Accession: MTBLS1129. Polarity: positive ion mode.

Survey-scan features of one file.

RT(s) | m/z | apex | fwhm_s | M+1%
522 | 280.098 | 4.0e3 | 2 | -
522 | 247.163 | 5.1e3 | 3 | -
522 | 538.340 | 4.2e3 | 9 | -
523 | 229.139 | 1.1e4 | 8 | -
523 | 708.500 | 3.5e3 | 2 | -
523 | 245.102 | 3.3e3 | 3 | -
524 | 229.142 | 1.0e4 | 3 | -
524 | 280.095 | 4.1e3 | 6 | -
524 | 472.365 | 3.5e3 | 9 | -
525 | 357.141 | 5.0e3 | 3 | -
525 | 321.314 | 4.4e3 | 3 | 23
525 | 230.141 | 4.1e3 | 7 | -
525 | 220.023 | 6.8e3 | 26 | -
529 | 149.082 | 6.1e3 | 86 | -
530 | 312.325 | 1.6e4 | 4 | 24
530 | 163.097 | 4.8e3 | 153 | -
530 | 230.138 | 3.5e3 | 3 | -
531 | 229.142 | 9.4e3 | 5 | -
531 | 419.314 | 5.2e3 | 7 | 29
532 | 441.296 | 1.4e4 | 7 | 25
532 | 248.055 | 4.2e3 | 10 | 20
532 | 190.107 | 3.9e3 | 83 | -
533 | 247.167 | 3.7e3 | 4 | -
533 | 414.268 | 3.6e3 | 10 | -
534 | 229.139 | 8.7e3 | 2 | -
534 | 139.097 | 3.3e3 | 13 | -
536 | 229.142 | 8.1e3 | 2 | -
538 | 230.141 | 3.2e3 | 11 | -
540 | 312.321 | 7.0e3 | 1 | -
540 | 167.991 | 6.7e3 | 1 | -
540 | 310.307 | 6.6e3 | 2 | -
540 | 280.095 | 6.5e3 | 7 | -
540 | 192.939 | 3.1e3 | 3 | -
541 | 150.102 | 6.9e3 | 54 | -
541 | 177.112 | 3.5e3 | 20 | -
543 | 455.313 | 4.8e3 | 8 | -
543 | 188.957 | 4.4e3 | 61 | -
543 | 245.099 | 3.1e3 | 11 | -
543 | 383.200 | 4.2e3 | 5 | -
545 | 150.104 | 5.8e3 | 3 | -
546 | 220.026 | 5.5e3 | 3 | -
546 | 383.205 | 3.3e3 | 3 | -
549 | 139.098 | 3.0e3 | 4 | -
549 | 230.141 | 3.0e3 | 3 | -
550 | 383.207 | 3.1e3 | 3 | -
551 | 139.095 | 3.3e3 | 4 | -
553 | 270.279 | 3.3e3 | 17 | -
555 | 139.098 | 3.1e3 | 3 | -
555 | 220.023 | 5.4e3 | 21 | -
555 | 230.141 | 3.1e3 | 2 | -
556 | 425.214 | 4.5e3 | 16 | -
556 | 236.070 | 3.6e3 | 14 | -
563 | 782.563 | 3.0e3 | 22 | -
563 | 229.142 | 8.1e3 | 2 | -
565 | 236.070 | 3.7e3 | 3 | -
566 | 245.099 | 3.2e3 | 3 | -
567 | 349.185 | 3.0e3 | 7 | -
569 | 349.179 | 3.1e3 | 2 | -
570 | 209.201 | 2.2e4 | 2 | -
570 | 338.344 | 1.2e4 | 2 | 25
570 | 141.001 | 7.6e3 | 1 | -
570 | 167.992 | 7.5e3 | 1 | -
570 | 316.929 | 6.8e3 | 2 | -
571 | 220.026 | 6.3e3 | 6 | -
571 | 760.581 | 5.2e3 | 24 | -
571 | 236.070 | 4.7e3 | 9 | -
571 | 177.112 | 3.3e3 | 27 | -
572 | 248.055 | 4.4e3 | 11 | -
572 | 139.096 | 3.5e3 | 21 | -
572 | 782.562 | 3.6e3 | 29 | -
572 | 190.956 | 3.9e3 | 61 | -
573 | 349.185 | 3.8e3 | 15 | -
573 | 152.118 | 3.6e3 | 70 | -
575 | 406.264 | 3.6e3 | 29 | -
577 | 220.023 | 5.8e3 | 4 | -
578 | 236.073 | 4.4e3 | 6 | 18
578 | 760.584 | 4.2e3 | 6 | -
578 | 245.099 | 3.5e3 | 7 | -
579 | 450.296 | 3.2e3 | 3 | -
579 | 247.163 | 3.3e3 | 9 | -
580 | 245.102 | 3.7e3 | 5 | -
582 | 220.023 | 6.0e3 | 2 | -
582 | 220.026 | 5.6e3 | 6 | -
583 | 488.360 | 4.6e3 | 2 | 33
584 | 760.586 | 3.7e3 | 4 | -
584 | 247.163 | 3.5e3 | 2 | -
585 | 349.180 | 4.0e3 | 2 | -
585 | 248.055 | 3.7e3 | 2 | -
587 | 450.289 | 3.5e3 | 21 | -
587 | 450.296 | 3.5e3 | 3 | 21
588 | 760.579 | 3.9e3 | 14 | -
589 | 245.099 | 3.7e3 | 8 | -
589 | 217.104 | 1.6e4 | 96 | -
590 | 494.313 | 3.3e3 | 3 | -
591 | 139.095 | 3.0e3 | 4 | -
591 | 218.151 | 3.0e3 | 3 | -
594 | 190.112 | 3.3e3 | 3 | -
594 | 248.059 | 3.3e3 | 3 | -
594 | 243.941 | 3.2e3 | 8 | -
595 | 488.357 | 4.9e3 | 28 | -
596 | 139.097 | 3.6e3 | 32 | -
597 | 230.138 | 3.0e3 | 3 | -
597 | 220.023 | 5.5e3 | 3 | -
597 | 247.163 | 3.8e3 | 3 | -
599 | 220.026 | 5.7e3 | 4 | -
600 | 245.099 | 3.5e3 | 3 | -
600 | 209.202 | 2.1e4 | 2 | -
600 | 338.343 | 1.2e4 | 1 | -
600 | 393.212 | 1.1e4 | 2 | -
600 | 316.931 | 8.7e3 | 2 | -
600 | 167.992 | 5.7e3 | 2 | -
600 | 318.927 | 5.2e3 | 2 | -
600 | 225.197 | 3.2e3 | 2 | -
601 | 359.239 | 6.3e3 | 95 | -
601 | 782.564 | 4.5e3 | 21 | 42
601 | 229.140 | 1.0e4 | 77 | -
601 | 625.390 | 3.4e3 | 17 | -
602 | 243.941 | 3.3e3 | 2 | -
602 | 349.183 | 4.1e3 | 19 | -
602 | 248.055 | 3.3e3 | 6 | -
602 | 176.116 | 3.3e3 | 4 | -
603 | 760.576 | 3.3e3 | 2 | -
604 | 229.142 | 1.1e4 | 3 | -
605 | 190.107 | 3.6e3 | 6 | -
605 | 230.138 | 3.3e3 | 5 | -
606 | 230.141 | 3.1e3 | 3 | -
607 | 149.083 | 5.4e3 | 2 | -
607 | 245.099 | 4.1e3 | 2 | -
608 | 558.484 | 9.0e3 | 5 | 41
608 | 349.179 | 4.0e3 | 3 | 21
608 | 518.495 | 4.9e3 | 5 | -
608 | 760.578 | 3.0e3 | 11 | -
609 | 248.055 | 3.3e3 | 3 | -
610 | 177.113 | 3.4e3 | 42 | -
610 | 247.163 | 4.1e3 | 4 | -
611 | 450.288 | 4.1e3 | 25 | -
611 | 444.329 | 3.1e3 | 13 | -
612 | 248.055 | 3.6e3 | 2 | -
612 | 584.499 | 6.2e3 | 5 | 38
612 | 217.104 | 1.8e4 | 31 | -
612 | 245.102 | 4.0e3 | 5 | -
612 | 190.109 | 3.6e3 | 6 | -
612 | 357.137 | 3.2e3 | 32 | 27
613 | 139.097 | 3.2e3 | 11 | -
613 | 220.026 | 5.5e3 | 4 | -
613 | 149.082 | 5.4e3 | 11 | -
615 | 247.167 | 4.2e3 | 3 | -
617 | 220.023 | 5.2e3 | 3 | -
620 | 220.026 | 4.0e3 | 2 | -
622 | 218.148 | 3.0e3 | 7 | -
623 | 218.151 | 3.0e3 | 2 | -
624 | 220.026 | 4.9e3 | 2 | -
624 | 245.099 | 4.0e3 | 15 | -
624 | 163.096 | 4.0e3 | 10 | -
625 | 247.163 | 4.2e3 | 2 | -
628 | 220.023 | 5.4e3 | 2 | -
629 | 123.092 | 1.7e4 | 144 | -
629 | 164.117 | 6.0e3 | 8 | -
629 | 137.107 | 5.9e3 | 141 | -
629 | 152.117 | 5.8e3 | 7 | -
629 | 147.091 | 3.2e3 | 14 | -
630 | 338.341 | 1.4e4 | 1 | -
630 | 140.999 | 1.1e4 | 1 | -
630 | 316.931 | 7.4e3 | 2 | -
630 | 346.254 | 6.4e3 | 2 | -
630 | 310.306 | 5.9e3 | 1 | -
630 | 318.927 | 4.1e3 | 2 | -
631 | 138.103 | 1.8e4 | 7 | -
631 | 150.102 | 1.3e4 | 5 | -
631 | 139.097 | 3.9e3 | 17 | -
631 | 133.075 | 3.5e3 | 6 | -
631 | 109.075 | 1.0e4 | 17 | -
631 | 149.081 | 6.5e3 | 17 | -
631 | 274.273 | 5.0e3 | 3 | 22
631 | 175.098 | 4.2e3 | 3 | -
631 | 166.107 | 2.2e4 | 7 | -
631 | 126.066 | 3.0e3 | 18 | -
632 | 97.076 | 1.7e4 | 4 | -
632 | 152.090 | 3.2e3 | 2 | -
632 | 167.097 | 3.3e3 | 3 | -
633 | 100.112 | 5.6e3 | 7 | -
633 | 185.114 | 1.0e4 | 38 | -
633 | 136.021 | 5.2e3 | 2 | -
634 | 234.040 | 7.8e3 | 4 | -
634 | 488.356 | 6.0e3 | 5 | -
634 | 245.099 | 5.4e3 | 2 | -
634 | 229.139 | 1.6e4 | 4 | -
634 | 301.073 | 7.0e3 | 4 | 18
634 | 254.138 | 4.9e3 | 4 | -
634 | 337.102 | 4.5e3 | 3 | -
634 | 271.184 | 3.5e3 | 3 | -
634 | 318.925 | 3.4e3 | 2 | -
634 | 289.125 | 3.3e3 | 3 | -
635 | 359.239 | 2.1e4 | 3 | 17
635 | 145.264 | 1.6e4 | 1 | -
635 | 149.931 | 1.5e4 | 2 | -
635 | 121.966 | 1.5e4 | 2 | -
635 | 447.902 | 1.1e4 | 3 | -
635 | 326.876 | 9.6e3 | 3 | 14
635 | 123.964 | 6.8e3 | 2 | -
635 | 243.941 | 6.0e3 | 4 | -
635 | 316.926 | 5.7e3 | 3 | -
635 | 425.214 | 5.3e3 | 3 | 28
635 | 437.191 | 5.2e3 | 3 | -
635 | 62.931 | 4.8e3 | 2 | -
635 | 333.151 | 4.4e3 | 3 | -
635 | 236.070 | 1.4e4 | 4 | -
635 | 532.383 | 1.2e4 | 6 | -
635 | 713.441 | 1.1e4 | 2 | 33
635 | 189.113 | 9.7e3 | 8 | -
635 | 218.148 | 8.8e3 | 5 | -
635 | 177.113 | 5.7e3 | 7 | -
635 | 515.887 | 4.7e3 | 3 | -
635 | 583.877 | 4.5e3 | 2 | -
635 | 651.861 | 4.3e3 | 2 | -
635 | 379.913 | 4.1e3 | 2 | -
635 | 441.301 | 3.8e3 | 3 | -
635 | 179.129 | 3.5e3 | 8 | -
635 | 148.087 | 1.6e4 | 4 | -
635 | 576.409 | 1.5e4 | 4 | -
635 | 620.433 | 1.3e4 | 3 | -
635 | 162.102 | 7.0e3 | 16 | -
635 | 207.124 | 6.1e3 | 2 | -
635 | 190.107 | 4.9e3 | 16 | -
635 | 719.848 | 3.9e3 | 2 | -
635 | 295.165 | 3.5e3 | 2 | -
636 | 309.088 | 2.2e4 | 2 | -
636 | 163.097 | 1.3e4 | 7 | -
636 | 327.202 | 7.8e3 | 4 | -
636 | 312.193 | 7.8e3 | 2 | -
636 | 213.113 | 5.4e3 | 3 | -
636 | 964.532 | 1.8e4 | 1 | -
636 | 742.568 | 1.8e4 | 2 | -
636 | 820.610 | 1.3e4 | 2 | -
636 | 922.557 | 5.9e3 | 1 | -
636 | 709.506 | 4.3e3 | 2 | -
636 | 328.896 | 1.7e4 | 1 | -
636 | 805.567 | 1.7e4 | 1 | -
636 | 218.911 | 1.6e4 | 1 | -
636 | 751.538 | 1.5e4 | 2 | -
636 | 492.811 | 1.5e4 | 1 | -
636 | 456.760 | 1.5e4 | 2 | -
636 | 797.622 | 1.5e4 | 1 | -
636 | 718.580 | 1.5e4 | 2 | -
636 | 786.075 | 1.5e4 | 2 | -
636 | 731.604 | 1.4e4 | 1 | -
636 | 461.804 | 1.3e4 | 1 | -
636 | 776.553 | 1.2e4 | 2 | -
636 | 771.613 | 1.2e4 | 1 | -
636 | 502.294 | 1.2e4 | 2 | -
636 | 529.726 | 1.2e4 | 2 | -
636 | 749.510 | 1.1e4 | 2 | -
636 | 822.641 | 1.1e4 | 1 | -
636 | 399.977 | 1.0e4 | 1 | -
636 | 751.049 | 9.5e3 | 1 | -
636 | 417.792 | 9.4e3 | 2 | -
636 | 773.067 | 9.3e3 | 1 | -
636 | 754.543 | 9.3e3 | 2 | -
636 | 736.586 | 9.3e3 | 1 | -
636 | 411.769 | 7.9e3 | 2 | -
636 | 897.551 | 7.9e3 | 2 | -
636 | 418.328 | 7.4e3 | 2 | -
636 | 486.747 | 6.4e3 | 2 | -
636 | 416.779 | 6.0e3 | 2 | -
636 | 819.094 | 5.8e3 | 1 | -
636 | 490.362 | 4.8e3 | 2 | -
636 | 143.981 | 2.2e4 | 2 | -
636 | 425.783 | 2.0e4 | 2 | -
636 | 398.763 | 1.9e4 | 2 | 41
636 | 395.757 | 1.9e4 | 2 | 47
636 | 408.770 | 1.9e4 | 2 | 41
636 | 339.222 | 1.8e4 | 2 | -
636 | 331.845 | 1.6e4 | 2 | -
636 | 346.260 | 1.3e4 | 3 | -
636 | 702.540 | 1.3e4 | 2 | -
636 | 490.812 | 1.3e4 | 3 | -
636 | 336.221 | 1.2e4 | 2 | -
636 | 380.270 | 8.7e3 | 3 | -
636 | 173.928 | 8.5e3 | 9 | -
636 | 418.795 | 8.2e3 | 2 | -
636 | 385.287 | 7.9e3 | 3 | -
636 | 604.534 | 7.8e3 | 3 | -
636 | 451.745 | 7.8e3 | 2 | -
636 | 435.309 | 7.5e3 | 2 | 77
636 | 303.504 | 7.2e3 | 2 | -
636 | 462.823 | 6.7e3 | 2 | -
636 | 370.751 | 6.7e3 | 2 | -
636 | 361.271 | 6.7e3 | 2 | -
636 | 316.913 | 6.2e3 | 2 | -
636 | 945.493 | 5.7e3 | 1 | -
636 | 398.338 | 5.5e3 | 1 | -
636 | 132.902 | 5.5e3 | 4 | -
636 | 360.849 | 5.2e3 | 5 | -
636 | 537.715 | 4.7e3 | 2 | -
636 | 437.741 | 4.1e3 | 3 | -
636 | 432.280 | 3.8e3 | 4 | -
637 | 603.536 | 2.2e4 | 3 | 39
637 | 386.765 | 2.2e4 | 2 | -
637 | 407.757 | 2.1e4 | 2 | 41
637 | 260.922 | 1.5e4 | 2 | -
637 | 167.986 | 1.4e4 | 3 | -
637 | 425.312 | 1.3e4 | 2 | -
637 | 463.260 | 1.3e4 | 2 | -
637 | 294.834 | 1.3e4 | 2 | -
637 | 481.236 | 1.1e4 | 2 | -
637 | 347.818 | 1.1e4 | 13 | -
637 | 472.738 | 1.1e4 | 2 | 68
637 | 465.747 | 9.6e3 | 2 | -
637 | 420.762 | 9.2e3 | 2 | -
637 | 337.178 | 9.0e3 | 2 | -
637 | 381.742 | 6.5e3 | 2 | -
637 | 575.503 | 6.4e3 | 3 | -
637 | 523.210 | 6.3e3 | 2 | -
637 | 625.514 | 5.3e3 | 3 | -
637 | 312.919 | 4.7e3 | 3 | -
637 | 124.956 | 2.1e4 | 4 | -
637 | 299.888 | 1.4e4 | 3 | -
637 | 303.883 | 9.8e3 | 7 | -
637 | 494.247 | 5.0e3 | 3 | -
637 | 306.888 | 4.4e3 | 5 | -
637 | 379.254 | 4.2e3 | 1 | -
637 | 434.816 | 4.1e3 | 3 | -
637 | 115.964 | 1.8e4 | 1 | -
637 | 91.505 | 1.6e4 | 4 | -
637 | 182.961 | 1.4e4 | 2 | -
637 | 99.513 | 1.2e4 | 4 | -
637 | 184.985 | 5.9e3 | 8 | -
637 | 154.004 | 5.5e3 | 14 | -
637 | 135.991 | 4.5e3 | 4 | -
637 | 195.993 | 3.3e3 | 6 | -
637 | 94.966 | 3.2e3 | 6 | -
638 | 186.956 | 1.2e4 | 6 | -
638 | 108.961 | 7.0e3 | 6 | -
638 | 100.510 | 4.6e3 | 5 | -
638 | 133.927 | 1.4e4 | 3 | -
638 | 238.943 | 1.1e4 | 3 | -
638 | 197.914 | 1.1e4 | 3 | -
638 | 176.953 | 8.4e3 | 1 | -
638 | 127.966 | 7.4e3 | 4 | -
638 | 204.890 | 5.6e3 | 4 | -
638 | 259.895 | 5.6e3 | 4 | -
638 | 209.940 | 5.1e3 | 3 | -
638 | 293.854 | 4.1e3 | 4 | -
638 | 277.860 | 3.7e3 | 3 | -
638 | 184.002 | 2.1e4 | 9 | -
638 | 111.983 | 2.0e4 | 17 | -
638 | 115.962 | 1.9e4 | 5 | -
638 | 125.083 | 1.4e4 | 6 | -
638 | 118.065 | 1.4e4 | 11 | -
638 | 156.984 | 8.5e3 | 5 | -
638 | 237.862 | 7.1e3 | 2 | -
638 | 101.950 | 6.7e3 | 8 | -
638 | 117.958 | 6.4e3 | 5 | -
638 | 201.974 | 5.7e3 | 3 | -
638 | 296.858 | 4.8e3 | 2 | -
639 | 68.994 | 1.4e4 | 17 | -
639 | 278.891 | 1.4e4 | 4 | -
639 | 127.969 | 7.9e3 | 3 | -
639 | 149.083 | 7.6e3 | 6 | -
639 | 250.896 | 3.6e3 | 8 | -
639 | 252.968 | 3.0e3 | 1 | -
639 | 149.956 | 8.8e3 | 8 | -
639 | 98.513 | 8.0e3 | 22 | -
639 | 149.080 | 7.3e3 | 6 | -
639 | 73.532 | 6.1e3 | 9 | -
639 | 234.999 | 3.2e3 | 2 | -
639 | 61.008 | 1.1e4 | 8 | -
639 | 99.986 | 3.4e3 | 3 | -
639 | 217.955 | 3.4e3 | 5 | -
640 | 258.887 | 1.3e4 | 32 | -
640 | 136.463 | 4.9e3 | 10 | -
640 | 127.457 | 3.3e3 | 8 | -
640 | 167.013 | 2.2e4 | 18 | -
640 | 288.920 | 1.1e4 | 7 | -
640 | 82.014 | 7.9e3 | 14 | -
640 | 282.907 | 4.1e3 | 3 | -
640 | 211.952 | 3.2e3 | 3 | -
641 | 244.946 | 5.9e3 | 5 | -
641 | 123.040 | 1.7e4 | 15 | -
641 | 272.933 | 8.1e3 | 8 | -
641 | 151.034 | 6.8e3 | 23 | -
641 | 189.962 | 5.9e3 | 6 | -
641 | 325.870 | 4.6e3 | 12 | -
641 | 392.815 | 1.5e4 | 7 | 14
641 | 56.966 | 5.1e3 | 12 | -
641 | 209.945 | 3.7e3 | 10 | -
641 | 211.955 | 3.5e3 | 7 | -
642 | 156.041 | 7.8e3 | 11 | -
642 | 257.975 | 4.4e3 | 2 | -
642 | 128.476 | 3.0e3 | 9 | -
642 | 176.971 | 9.2e3 | 14 | -
642 | 372.871 | 4.1e3 | 9 | -
642 | 248.897 | 7.3e3 | 3 | -
642 | 344.871 | 4.4e3 | 6 | -
642 | 231.907 | 6.7e3 | 5 | -
643 | 171.992 | 1.8e4 | 18 | -
643 | 148.977 | 7.2e3 | 17 | -
643 | 237.907 | 6.9e3 | 6 | -
643 | 89.941 | 5.9e3 | 16 | -
643 | 167.549 | 4.8e3 | 17 | -
